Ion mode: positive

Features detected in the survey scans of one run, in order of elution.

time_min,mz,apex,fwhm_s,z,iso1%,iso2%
10.90,139.033,1.0e1,4,-,-,-
10.91,111.865,5.1e0,4,-,-,-
10.94,130.970,7.5e1,5,-,-,-
10.95,110.518,9.1e0,4,-,-,-
10.96,274.866,1.8e1,4,-,-,-
10.97,141.963,8.6e1,3,-,-,-
10.97,236.951,1.2e1,2,-,-,-
10.98,101.014,7.6e0,6,-,-,-
10.98,149.954,1.3e1,6,-,-,-
10.99,112.521,3.6e1,9,-,-,-
10.99,142.992,1.3e1,6,-,-,-
10.99,160.979,9.5e0,3,-,-,-
11.00,171.994,2.9e1,3,-,-,-
11.00,167.994,5.1e0,4,-,-,-
11.02,129.039,9.1e0,4,-,-,-
11.05,304.893,1.1e1,4,-,-,-
11.06,111.522,5.5e1,17,-,-,-
11.06,149.955,1.2e1,6,-,-,-
11.06,115.959,8.1e0,4,-,-,-
11.08,195.995,1.5e1,4,-,-,-
11.08,111.977,1.2e1,5,-,-,-
11.09,101.071,2.1e1,3,-,-,-
11.09,183.988,1.1e1,6,-,-,-
11.09,112.957,1.0e1,3,-,-,-
11.09,100.509,4.5e1,17,-,-,-
11.09,149.926,5.6e0,4,-,-,-
11.10,181.991,5.1e0,5,-,-,-
11.11,110.023,7.6e1,5,-,-,-
11.11,537.748,4.1e0,5,-,-,-
11.12,153.989,2.9e1,2,-,-,-
11.13,130.969,6.8e1,13,-,-,-
11.13,142.988,1.8e1,3,-,-,-
11.13,259.894,7.1e0,6,-,-,-
11.14,128.955,2.7e1,3,-,-,-
11.14,117.933,7.1e0,3,-,-,-
11.15,113.018,3.6e1,8,-,-,-
11.15,171.992,1.9e1,9,-,-,-
11.15,159.960,2.1e1,4,-,-,-
11.15,131.982,4.1e0,4,-,-,-
11.16,101.506,9.3e0,5,-,-,-
11.16,114.968,6.1e0,3,-,-,-
11.17,100.015,1.2e1,7,-,-,-
11.17,181.993,7.1e0,3,-,-,-
11.18,112.520,3.9e1,15,-,-,-
11.18,101.041,6.5e0,5,-,-,-
11.19,140.997,2.6e1,7,-,-,-
11.19,243.890,1.5e1,7,-,-,-
11.19,119.058,3.4e0,5,-,-,-
11.21,141.962,7.7e1,4,-,-,-
11.21,109.523,4.1e0,3,-,-,-
11.22,171.998,2.2e1,4,-,-,-
11.22,126.967,9.1e0,5,-,-,-
11.23,114.977,7.1e0,3,-,-,-
11.23,101.519,5.1e0,5,-,-,-
11.24,101.069,2.2e1,5,-,-,-
11.25,139.022,1.6e1,3,-,-,-
11.25,119.050,6.1e0,5,-,-,-
11.25,241.885,6.3e1,8,-,-,-
11.25,112.516,3.3e1,15,-,-,-
11.26,196.012,9.1e0,2,-,-,-
11.28,100.510,4.3e1,17,-,-,-
11.28,113.968,3.8e1,4,-,-,-
11.29,275.882,1.0e1,4,-,-,-
11.31,147.961,1.4e1,3,-,-,-
11.32,176.969,8.2e0,4,-,-,-
11.33,128.957,2.9e1,5,-,-,-
11.35,130.966,6.0e1,4,-,-,-
11.35,139.993,3.7e1,7,-,-,-
11.35,169.978,1.4e1,5,-,-,-
11.36,291.875,8.1e0,5,-,-,-
11.36,102.030,1.1e1,7,-,-,-
11.37,111.523,5.4e1,12,-,-,-
11.37,110.520,2.0e1,5,-,-,-
11.37,126.981,9.4e0,5,-,-,-
11.38,224.991,1.2e1,4,-,-,-
11.38,171.980,1.0e1,6,-,-,-
11.40,159.967,2.4e1,3,-,-,-
11.42,303.890,2.2e1,3,-,-,-
11.42,128.944,1.3e1,5,-,-,-
11.42,101.513,8.1e0,7,-,-,-
11.43,129.046,1.0e1,3,-,-,-
11.43,188.969,8.1e0,3,-,-,-
11.47,165.991,2.5e1,6,-,-,-
11.47,126.976,1.1e1,7,-,-,-
11.49,174.978,6.1e0,5,-,-,-
11.51,153.980,2.3e1,9,-,-,-
11.51,199.984,1.5e1,5,-,-,-
11.52,223.992,3.9e1,10,-,-,-
11.53,112.519,2.6e1,4,-,-,-
11.53,145.951,1.8e1,7,-,-,-
11.53,111.519,5.1e1,8,-,-,-
11.53,113.018,3.5e1,10,-,-,-
11.53,125.963,1.7e1,3,-,-,-
11.53,169.975,1.1e1,5,-,-,-
11.54,141.965,8.9e1,5,-,-,-
11.54,139.993,2.8e1,4,-,-,-
11.54,142.989,1.5e1,6,-,-,-
11.54,236.939,1.4e1,5,-,-,-
11.55,128.948,2.2e1,10,-,-,-
11.55,101.008,7.1e0,3,-,-,-
